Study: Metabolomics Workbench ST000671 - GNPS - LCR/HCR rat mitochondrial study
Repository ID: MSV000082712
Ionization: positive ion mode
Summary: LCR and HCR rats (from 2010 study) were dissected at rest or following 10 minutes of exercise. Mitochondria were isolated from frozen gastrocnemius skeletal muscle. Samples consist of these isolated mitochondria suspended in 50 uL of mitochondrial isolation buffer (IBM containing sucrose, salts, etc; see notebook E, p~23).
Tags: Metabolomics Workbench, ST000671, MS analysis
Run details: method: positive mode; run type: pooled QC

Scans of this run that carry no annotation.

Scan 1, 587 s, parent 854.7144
strong (>30%): 854.7100 772.6508
medium (5-30%): 599.5069 535.4751 771.6447 184.0718
weak (<5%): 561.4642 837.7084 285.2374

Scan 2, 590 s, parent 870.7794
strong (>30%): 573.4824 853.7193 575.4932 574.4902 599.4977 596.4772 597.4816
medium (5-30%): 598.4869 572.4740 600.5054 576.5073 571.4766 601.5134 577.5039 548.4754 547.4647 783.5880 835.6974 603.5124 549.4875 852.7195 261.2226 569.4677 570.4450 551.5043 337.2686 852.6879
weak (<5%): 571.4549 262.2246 595.4557 627.5239 867.9591

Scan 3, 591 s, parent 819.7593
strong (>30%): 522.4585 602.5212 520.4427 548.4736 574.4903 521.4554 519.4406
medium (5-30%): 547.4714 601.5172 576.5057 802.6951 573.4860 546.4578 575.4988 545.4573
weak (<5%): 784.6888 817.1118 263.2366

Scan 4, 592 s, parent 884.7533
strong (>30%): 884.7441
medium (5-30%): 799.6669 867.7061 824.6718 575.5107
weak (<5%): 537.4763 275.1955 597.4814 59.0613 611.4542 313.2833

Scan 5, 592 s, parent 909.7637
strong (>30%): 909.7549 824.6754
medium (5-30%): 899.6972
weak (<5%): 824.7581 824.6344 59.0627

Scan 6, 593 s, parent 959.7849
strong (>30%): 899.6680 959.7804 874.6920
medium (5-30%): 899.7134 899.6390 899.7401 823.6689 901.7130 519.4339 877.6816 59.0673
weak (<5%): 901.7468 899.6123 877.7435 956.6628 949.6896 901.6852 900.6218 601.5334 570.4818

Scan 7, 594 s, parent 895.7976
strong (>30%): 878.7289 600.5043 598.4919 574.4906 599.5053 597.4894 573.4864
medium (5-30%): 602.5230 596.4731 576.5084 624.5086 601.5222 595.4660 860.7189 623.5054 575.5074 650.5170 622.4847 337.2768 877.7260 892.8831 547.4689 338.2744 287.2364
weak (<5%): 548.4816 311.2597 261.2216 243.2141 340.2972 269.2239 262.2269 203.1779

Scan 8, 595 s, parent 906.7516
strong (>30%): 906.7482 824.6750
medium (5-30%): 561.4871 900.7216 587.5002 889.7359
weak (<5%): 889.7090 848.6841 325.2702 647.4988 609.4764 587.4775 311.2346 337.2685 184.0679 611.5182 263.2424 587.5206 585.4711 585.4950 619.5213 59.0559

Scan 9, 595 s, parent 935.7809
strong (>30%): 850.6931 935.7848
weak (<5%): 850.7474 638.5209

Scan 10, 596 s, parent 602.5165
strong (>30%): 88.1096

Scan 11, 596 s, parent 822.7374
strong (>30%): 822.7407
medium (5-30%): 523.4609 524.4654 576.5042 548.4666 577.5250 525.4875 547.4561 549.4828 550.4736 551.4879 604.5311 575.5019 550.5067
weak (<5%): 184.0762 522.4648 522.4470 548.4786 527.4854 576.5181 526.4761 523.4880

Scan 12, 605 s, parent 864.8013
strong (>30%): 864.7944
medium (5-30%): 88.1133 577.5167 551.5037
weak (<5%): 584.4670 622.4953 600.5008 605.5597 582.4444 88.0758 562.4885 549.4803

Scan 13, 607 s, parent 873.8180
strong (>30%): 576.5067 600.5065 575.5033 856.7455
medium (5-30%): 599.5029 602.5228 574.4902 573.4860 601.5201 578.5208
weak (<5%): 577.5153 838.7339 263.2364

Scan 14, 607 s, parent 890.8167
strong (>30%): 890.8082
medium (5-30%): 88.1133 577.5232
weak (<5%): 873.7538 603.5261 575.5086 878.7525 873.7148 88.0776 575.4824 579.5190 887.9696

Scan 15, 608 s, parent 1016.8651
strong (>30%): 1016.8537 999.6846
medium (5-30%): 852.7267 88.1120 602.5333 852.7013
weak (<5%): 88.0800

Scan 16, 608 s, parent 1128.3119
strong (>30%): 1128.3085
medium (5-30%): 429.0890 355.0675 281.0516 341.0135
weak (<5%): 221.0788 221.0918 147.0645 369.1119 1111.2726

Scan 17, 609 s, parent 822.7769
strong (>30%): 549.4815 577.5115 524.4785 525.4792 548.4739 523.4703 576.5095
medium (5-30%): 551.4971 522.4601 547.4744 550.4937 521.4519 579.5270 605.5422 575.5042 578.5228 604.5392 520.4408
weak (<5%): 552.5007 239.2330 240.2416 553.5071 519.4410 263.2316 285.2429 563.5073 314.2674 339.2856

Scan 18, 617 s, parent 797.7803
strong (>30%): 524.4747 523.4709 552.5058
medium (5-30%): 551.5014 496.4421 580.5368
weak (<5%): 495.4394 579.5320

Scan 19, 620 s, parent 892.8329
strong (>30%): 892.8264
medium (5-30%): 88.1142
weak (<5%): 579.5256 577.5330 88.0791 264.2610 622.4937 577.5216 323.0930

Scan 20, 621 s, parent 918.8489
strong (>30%): 918.8441 613.8901 88.1136
medium (5-30%): 614.8915
weak (<5%): 612.8856 88.0767

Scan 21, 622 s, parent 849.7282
strong (>30%): 576.5065 575.5028 552.5062
medium (5-30%): 551.5034 550.4908 578.5204 549.4879 577.5175 604.5377
weak (<5%): 603.5328 832.7474 548.4767

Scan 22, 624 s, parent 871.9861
strong (>30%): 573.4869 575.4977 575.5099 600.5057 574.4987 598.5027 577.5118 576.5049
medium (5-30%): 784.6278 587.5901 854.7086 598.4771
weak (<5%): 184.0787

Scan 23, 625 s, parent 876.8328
strong (>30%): 577.5127 603.5271 602.5233 576.5073 579.5258 578.5225
medium (5-30%): 575.5023 859.7654 601.5190 605.5403 604.5375
weak (<5%): 841.7567 263.2372 264.2411 265.2505 873.9938

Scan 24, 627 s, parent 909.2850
strong (>30%): 603.5391 601.5201 909.2941
medium (5-30%): 627.5260 606.8466 626.5147 607.8472 579.5357 599.5146 577.5125 599.5239 88.1127 883.7599 651.5208 627.5573 611.8765 605.5666 599.5002

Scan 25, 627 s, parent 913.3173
strong (>30%): 913.3178 894.8578 591.5333 609.8674
medium (5-30%): 610.8742 611.8754 612.8893 608.8671 614.6198 264.2684 613.5203 625.5086 895.7674 895.8729 327.2883 639.5508 269.2297
weak (<5%): 632.6437 203.1812 608.8412 607.8559 611.5070 592.5564 630.6159 612.6169 896.7588 287.2408 894.8021 615.6208 613.5482 589.5288 615.5252 295.2417 627.5280 896.7938 201.1591

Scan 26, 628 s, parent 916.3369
strong (>30%): 916.3389 611.8813 612.8841
medium (5-30%): 613.8928 610.8776
weak (<5%): 614.8896 602.5148 618.5618 617.5536

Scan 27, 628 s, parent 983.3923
strong (>30%): 100.1136
medium (5-30%): 983.3970 83.0882 88.1134

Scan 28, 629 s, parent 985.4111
strong (>30%): 102.1290
medium (5-30%): 985.4104 100.1141 88.1144
weak (<5%): 101.1143

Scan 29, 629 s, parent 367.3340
strong (>30%): 367.3362
medium (5-30%): 280.2002 159.1170 280.0915 280.2073 88.1109
weak (<5%): 81.0719

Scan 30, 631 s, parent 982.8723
strong (>30%): 982.8726
medium (5-30%): 881.7537 100.1127 640.4922 965.7249
weak (<5%): 100.1230 881.7402 649.5198

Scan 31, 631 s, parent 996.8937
strong (>30%): 996.8911
medium (5-30%): 88.1128
weak (<5%): 100.1133

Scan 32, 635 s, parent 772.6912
strong (>30%): 772.6965
medium (5-30%): 100.1142 343.1837 370.3608 343.2011
weak (<5%): 83.0923 184.0710

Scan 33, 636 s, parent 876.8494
strong (>30%): 577.5154 603.5311
medium (5-30%): 575.5013 579.5314 859.7713
weak (<5%): 265.2523 605.5466

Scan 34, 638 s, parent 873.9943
strong (>30%): 576.5025 600.5113 856.7415 575.4992 591.5329 599.5079
medium (5-30%): 578.5225 574.4949 574.5794 602.5223 786.5909 577.5267 573.4868 603.5344 870.9713 855.7761 601.5164 758.5477 602.4860
weak (<5%): 573.5117 313.2729 574.5190 263.2441

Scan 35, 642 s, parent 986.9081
strong (>30%): 986.9083
medium (5-30%): 102.1291
weak (<5%): 88.1125 100.1104 100.1184

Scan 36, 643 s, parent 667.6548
strong (>30%): 370.3560 369.3521
weak (<5%): 161.1332 147.1173 243.2115 135.1169

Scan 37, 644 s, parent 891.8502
strong (>30%): 592.5370 604.5355 591.5364
medium (5-30%): 603.5333 590.5248 618.5554 578.5244 594.5517 589.5175 617.5499 577.5243 593.5524 606.5549
weak (<5%): 605.5547 874.7913 576.5016 575.5071

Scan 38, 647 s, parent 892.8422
strong (>30%): 593.5485 591.5313 605.5460 619.5659 577.5165 857.6980 827.6550
medium (5-30%): 592.5436 579.5262 595.5551 594.5450 618.5524 578.5174 575.3837 815.6287 323.1031 875.6771 827.7073 604.5352 597.5016 563.5025 549.4887 607.5538
weak (<5%): 857.7507 593.3721 875.7615 551.5038 619.5211 857.7360 635.5706

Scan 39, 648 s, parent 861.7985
strong (>30%): 577.5167 605.5531 579.5417 861.8080
medium (5-30%): 562.5283 561.5311 760.5852 605.5717

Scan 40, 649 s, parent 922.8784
strong (>30%): 922.8708
medium (5-30%): 909.7811 88.1131
weak (<5%): 577.5173 601.5504 649.5023 627.5299 74.1006 625.5092 578.5347
